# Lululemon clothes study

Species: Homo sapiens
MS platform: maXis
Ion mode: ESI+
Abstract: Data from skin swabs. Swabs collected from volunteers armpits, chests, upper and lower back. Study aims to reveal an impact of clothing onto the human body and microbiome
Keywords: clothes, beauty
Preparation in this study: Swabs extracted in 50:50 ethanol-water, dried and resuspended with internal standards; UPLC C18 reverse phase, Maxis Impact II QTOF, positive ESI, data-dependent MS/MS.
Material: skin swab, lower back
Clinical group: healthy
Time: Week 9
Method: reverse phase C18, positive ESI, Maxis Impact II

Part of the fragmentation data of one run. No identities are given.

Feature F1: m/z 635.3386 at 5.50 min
strong (>30%): 635.3413
medium (5-30%): 249.1088 245.1398 475.2296 633.3283 227.1258 211.0863 377.2693 439.2269 590.3453 217.1438 447.2380 125.1053 389.2181

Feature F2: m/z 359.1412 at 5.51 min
strong (>30%): 136.9231 357.2299 170.0207 108.0485 270.1104 279.2027 342.1266 263.0732
medium (5-30%): 261.2587 295.2188 305.1069 97.0612 357.2628 105.0362

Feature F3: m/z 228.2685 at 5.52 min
strong (>30%): 228.2684
medium (5-30%): 109.1076 209.0856 166.9701 114.0923 209.1475 99.0627 83.0835 149.0584 213.0667 171.1622 220.0768

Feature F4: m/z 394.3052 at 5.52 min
strong (>30%): 394.3029 110.0715 156.0797
medium (5-30%): 142.1597 116.0684 197.0488 288.9424 357.2608 240.1800 350.2305 279.1956 300.1489 261.0781 275.1474

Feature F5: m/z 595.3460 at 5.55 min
strong (>30%): 595.3456 593.3304 409.2131 175.0745
medium (5-30%): 133.1032 179.0946 295.2249 355.1302 414.2500 165.0932 203.1250 393.2634 252.0894 294.1863

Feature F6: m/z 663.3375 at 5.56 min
strong (>30%): 663.3372
medium (5-30%): 437.2164 661.3831 475.2296 457.2906 249.1126 253.1815 491.1124 661.3137 617.3220 195.0970 288.1580 175.1087 210.1614

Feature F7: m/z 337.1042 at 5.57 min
strong (>30%): 337.1047 154.0501
medium (5-30%): 335.1801 229.1922 149.0952 235.1578 317.1657 335.2305 161.0942 243.0469 155.1371 319.2901 135.0912 335.2816

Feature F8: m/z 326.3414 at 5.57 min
strong (>30%): 326.3404
medium (5-30%): 96.0886 297.2068 101.0609 309.2290 293.1251 183.0985 142.0175 218.0846 287.1618 308.2877 115.0795 306.1584 95.0509

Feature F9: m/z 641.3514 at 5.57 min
strong (>30%): 227.1291 453.2581 525.2867
medium (5-30%): 639.3514 639.3449 190.1251 300.0356 450.1371 171.1026 243.1308 159.1211 517.2572 261.1204 399.1719

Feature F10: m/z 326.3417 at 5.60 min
strong (>30%): 326.3412
medium (5-30%): 223.1063 183.1385 95.0856 211.1380 227.1611 81.0665 261.1938 272.1461 283.2765 225.1456 319.1826 133.0662 293.2062

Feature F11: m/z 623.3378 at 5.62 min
strong (>30%): 623.3389 311.1336 621.3663 203.1094
medium (5-30%): 521.3625 435.2291 154.0842 455.2753 187.1214 205.0819 342.2018 525.2347 123.0839 341.2469

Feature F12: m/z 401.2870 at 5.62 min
strong (>30%): 401.2863
medium (5-30%): 288.1403 118.0959 153.0501 343.6682 115.0791 399.6742 113.0988 319.0862 399.1648 240.0069 302.0629 341.1402 158.0848

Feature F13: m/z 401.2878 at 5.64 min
strong (>30%): 401.2870
medium (5-30%): 381.6877 380.1796 111.0792 151.1119 384.3067 93.0577 201.1628 191.1451 185.1168 244.1128 261.1653 284.1592 113.0652

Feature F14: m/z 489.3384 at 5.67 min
strong (>30%): 489.3425
medium (5-30%): 486.2878 468.5482 209.1059 171.1024 229.1406 127.0730 148.0463 379.2557 155.1095 397.2142 301.2022 381.2284 79.0530

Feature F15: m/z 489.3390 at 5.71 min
strong (>30%): 489.3400
medium (5-30%): 95.0857 135.0839 169.1024 233.0974 314.2281 296.2320 319.1578 171.1179 228.1197 487.3130 341.1958 133.1076 471.3023

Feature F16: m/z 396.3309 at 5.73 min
strong (>30%): 379.3048
medium (5-30%): 151.1036 133.0871 83.0528 379.2082 222.1588 141.1005 209.1302 179.1266 189.1268 239.1548 200.0994 262.1284 373.2108

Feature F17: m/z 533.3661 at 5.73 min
strong (>30%): 533.3660
medium (5-30%): 133.0894 175.0876 531.3671 497.3395 187.0075 355.2127 372.1728 330.1812 476.2618 247.1215 97.0611 173.1011 496.2549

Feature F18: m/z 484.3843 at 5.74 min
strong (>30%): 484.3810 125.0932 421.3121 370.2122 475.7882 230.1336 268.1207 177.1106 249.1448
medium (5-30%): 107.0880 181.0882 117.0920 223.1424 238.2153

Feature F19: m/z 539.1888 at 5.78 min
strong (>30%): 539.1911
medium (5-30%): 511.3325 537.3217 149.0589 279.1646 466.7537 537.4874
weak (<5%): 171.1211 337.2301 257.1360 516.9543 201.1209 113.9502 123.0447

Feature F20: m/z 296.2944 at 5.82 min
strong (>30%): 296.2957
medium (5-30%): 207.1524 277.2593 281.2060 105.0452 203.1789 139.0452 242.1379 277.2129 205.1908 233.0369 152.1501 181.1231
weak (<5%): 245.0658

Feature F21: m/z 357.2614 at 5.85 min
strong (>30%): 357.2600 296.2940 148.0609
medium (5-30%): 123.1151 305.3014 136.9188 208.9649 273.1165 355.2598 139.0733 355.7270 191.0459 187.1218 283.2333

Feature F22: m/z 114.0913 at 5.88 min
strong (>30%): 114.0898

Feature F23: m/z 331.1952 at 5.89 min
strong (>30%): 331.1946 313.1823
medium (5-30%): 95.0759 105.0757 313.9951 314.2315 191.1089 275.1355 93.0748 231.1343 285.2104 105.0380 149.0642 159.1182

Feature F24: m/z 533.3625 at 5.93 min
strong (>30%): 533.3617
medium (5-30%): 357.2304 347.2187 434.2732 517.3282 169.1230 196.1439 348.2317 123.0818 281.1119 126.0646 265.1415 280.2078 408.1633

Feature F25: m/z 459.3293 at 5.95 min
strong (>30%): 459.3253
medium (5-30%): 439.2991 157.1247 261.1453 452.2040 412.7302 250.0881 457.3853 336.0502 223.0942 169.0970 293.1786 310.3074 119.0826

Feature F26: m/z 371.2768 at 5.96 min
strong (>30%): 371.2765
medium (5-30%): 263.0733 144.1060 89.0594 268.2614 357.0683 259.0704 269.2723 313.2330 97.0668 173.1295 201.0126 109.1044 273.1554

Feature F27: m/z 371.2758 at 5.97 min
strong (>30%): 371.2756
medium (5-30%): 252.1172 98.0976 107.0692 268.2570 353.3114 361.1970 122.1137 149.1214 200.1524 335.1856 351.2519 353.2724 369.1908

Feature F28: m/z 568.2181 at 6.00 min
strong (>30%): 149.0587 193.0855 341.0998
medium (5-30%): 333.0603 551.2009 565.4147 565.2925 309.1269 342.1039 423.3006 193.0622 207.0949 99.0765 126.0983

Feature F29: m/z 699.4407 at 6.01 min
strong (>30%): 699.4445 697.4601
medium (5-30%): 697.4187 679.4456 171.0841 696.4966 221.1091 287.1950 494.3265 610.3151 339.1830 485.1159 696.4184 200.1386

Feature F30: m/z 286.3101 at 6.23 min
strong (>30%): 286.3104
medium (5-30%): 268.3114 113.0628 189.1236 226.1387 203.0763 109.1024 240.1675 251.9561 269.3019 249.1317 137.0677 193.1599 151.1125

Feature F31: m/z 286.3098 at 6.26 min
strong (>30%): 286.3106 139.1459
medium (5-30%): 123.1083 268.2392 269.3051 253.2189 179.1581 241.2117 185.1489 281.0851 245.1307 268.2962 245.0652

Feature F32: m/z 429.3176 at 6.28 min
strong (>30%): 429.3168
medium (5-30%): 369.1537 231.1276 181.0579 415.2335 135.0904 310.3033 401.7224 394.3523 151.9874 355.0797 258.1956 271.0918 327.7091

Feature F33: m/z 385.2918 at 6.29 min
strong (>30%): 385.2913
medium (5-30%): 383.2010 369.1551 190.9536 382.8151 185.0970 349.2758 130.0689 367.3215 177.1297 359.1743 257.2110 223.0581 357.1843

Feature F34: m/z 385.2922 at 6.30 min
strong (>30%): 385.2910
medium (5-30%): 369.1645 383.2642 383.1430 84.0902 335.3094 272.1720 383.1993 202.1067 148.0508 291.2585 326.2835 136.9184 351.2032

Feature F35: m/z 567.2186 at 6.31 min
strong (>30%): 567.2198 347.1079
medium (5-30%): 243.1515 489.8151 90.0657 251.0841 236.0984 312.2643 493.7721 319.2675 551.3282 565.3845 271.1217 445.1172

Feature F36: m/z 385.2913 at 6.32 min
strong (>30%): 385.2915
medium (5-30%): 155.0896
weak (<5%): 165.0943 290.2030 369.0975 125.0962 240.1399 256.1271 383.2919 294.3362 289.1388 243.0557 369.1835 131.9727

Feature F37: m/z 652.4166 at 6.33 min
strong (>30%): 184.0736
medium (5-30%): 652.4214 609.3598 637.3904 339.1552 650.4279 409.1902 183.7751 117.0897 187.1543 195.1162 213.1598 231.1889 135.0909

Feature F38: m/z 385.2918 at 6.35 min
strong (>30%): 385.2921
medium (5-30%): 383.2816 151.1125 291.2657 371.1586
weak (<5%): 107.0858 371.2423 374.2034 91.0570 270.1491 370.1579 243.0867 345.1467 366.1915

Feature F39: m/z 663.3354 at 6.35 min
strong (>30%): 663.3368
medium (5-30%): 543.3907 583.4293 544.3907 245.1418 177.1116 371.1739 551.3384 661.3912 319.2217 101.0626 308.1890 239.1365 562.3967

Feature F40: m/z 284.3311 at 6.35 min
strong (>30%): 284.3302
medium (5-30%): 135.1209 141.1262 237.2262 115.1198 121.1080 85.1014 111.1231 146.0178 240.2292 251.2044 219.2148 247.2399 267.2600

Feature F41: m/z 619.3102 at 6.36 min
strong (>30%): 619.3050
medium (5-30%): 617.3693 208.0875 89.0613 539.3679 149.0535 133.0862 251.0939 303.1856 398.2664 475.2489 207.1606 275.0217 320.2223

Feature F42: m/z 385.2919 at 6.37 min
strong (>30%): 385.2919
medium (5-30%): 161.1470 324.3305 282.2756 224.1340 157.0627 91.0551 245.1842 270.2313 130.0877 294.3193 376.7547 383.2601 283.0825

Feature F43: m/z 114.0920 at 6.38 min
strong (>30%): 114.0916
medium (5-30%): 114.0498 114.0264

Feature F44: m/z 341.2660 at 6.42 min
strong (>30%): 341.2667
medium (5-30%): 119.0850 212.0941 296.3052 169.1231 152.1156 175.0558 106.0251 265.2196 322.2284 96.0884 306.3460 327.2454 98.0997

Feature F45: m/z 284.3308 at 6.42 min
strong (>30%): 284.3279
medium (5-30%): 267.2342 99.1202 223.2314 155.1715 177.1727 268.2704 111.0707 199.2128 266.1447 197.1550 240.2603 247.2402 267.2602

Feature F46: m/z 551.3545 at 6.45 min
strong (>30%): 551.3538
medium (5-30%): 473.3429 333.1926 509.8104 97.1008 239.1136 263.1773 383.2455 527.8224 232.1318 465.2438 295.7081 542.8895 83.0800

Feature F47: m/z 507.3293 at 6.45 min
strong (>30%): 507.3295
medium (5-30%): 177.1119 134.0860 211.1672 141.1667 189.1185 283.2668 263.2128 285.1234 362.7248 399.2691 415.7224 210.0949 353.4133

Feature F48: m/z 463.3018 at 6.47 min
strong (>30%): 463.3058
medium (5-30%): 402.3080 461.2909 424.3012 131.0867 173.1351 251.0848 342.1237 442.3582 315.0338 111.0435 217.1319 303.1236 317.1830

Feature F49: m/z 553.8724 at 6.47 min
strong (>30%): 551.3547 552.3557 133.0885 543.3779 89.0610 377.2225 175.0954 257.2487 553.8688 545.3497 233.0703 144.0800 227.1344 188.1046

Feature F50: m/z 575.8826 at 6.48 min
strong (>30%): 133.0864 523.2752 149.1193 541.3546 573.4053 105.0717 221.1299 285.1940 559.3643 179.1105 251.1953 349.1992 356.2380 415.2718

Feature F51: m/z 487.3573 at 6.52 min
strong (>30%): 487.3606
medium (5-30%): 479.3180 307.1802 439.0351 133.0851 303.1447 478.3244 480.3344 155.1048 191.0957 479.8021 127.0799 217.1452 290.1052

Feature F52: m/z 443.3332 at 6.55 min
strong (>30%): 443.3349
medium (5-30%): 437.1879 364.3041 121.1037 425.3264 434.1908 298.1616 265.2294 407.3194 425.2286 441.3087 411.3647 115.0751 131.0707

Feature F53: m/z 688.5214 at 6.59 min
strong (>30%): 688.5208
medium (5-30%): 134.0903 184.0720 671.4930 89.0626 685.5037 641.3847 109.0649 281.1886 685.4404 227.1339 249.1599 185.0991 367.2247

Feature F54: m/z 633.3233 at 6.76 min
strong (>30%): 633.3237
medium (5-30%): 513.3711
weak (<5%): 514.3812 319.2212 337.0986 554.3751 260.1741 179.1046 225.1721 333.2376 551.3796 291.1225 284.1161 514.3062

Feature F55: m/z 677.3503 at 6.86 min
strong (>30%): 677.3563
medium (5-30%): 557.4122 142.0932 558.4049 557.4056 245.1372 675.4433 227.1462 265.1070 576.3972 145.1048 385.2203 133.0892 293.2200

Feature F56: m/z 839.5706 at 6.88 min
strong (>30%): 839.5697 837.5366
medium (5-30%): 489.2785 831.5284 276.1624 681.8790 835.5123 665.4116 133.0870 136.1089 339.1793 453.3361 584.7785 604.4304

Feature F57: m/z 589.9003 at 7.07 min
strong (>30%): 133.0868 589.8985 539.2753 550.8474 344.2260 581.3926 254.1356 379.1699 177.1038 257.0775 135.0885 277.2024 185.0568 243.1176

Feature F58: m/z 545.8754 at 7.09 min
strong (>30%): 177.1110 545.8725 133.0855 333.1809 221.1387 337.2280 537.3665 329.3046 285.2727 92.0902 525.4100 232.1321 350.7569 347.1536

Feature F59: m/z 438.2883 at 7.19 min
strong (>30%): 438.2877 89.0644 133.0859 432.1840
medium (5-30%): 299.2832 163.0687 127.1491 311.1395 409.3429 436.3735 85.0995 93.0709 279.1121 325.2019

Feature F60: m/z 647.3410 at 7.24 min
strong (>30%): 647.3411
medium (5-30%): 527.3908 528.3949 567.3821 265.1071
weak (<5%): 309.1371 195.0590 215.0596 500.3216 207.1119 629.4207 134.0974 200.0934 89.0689
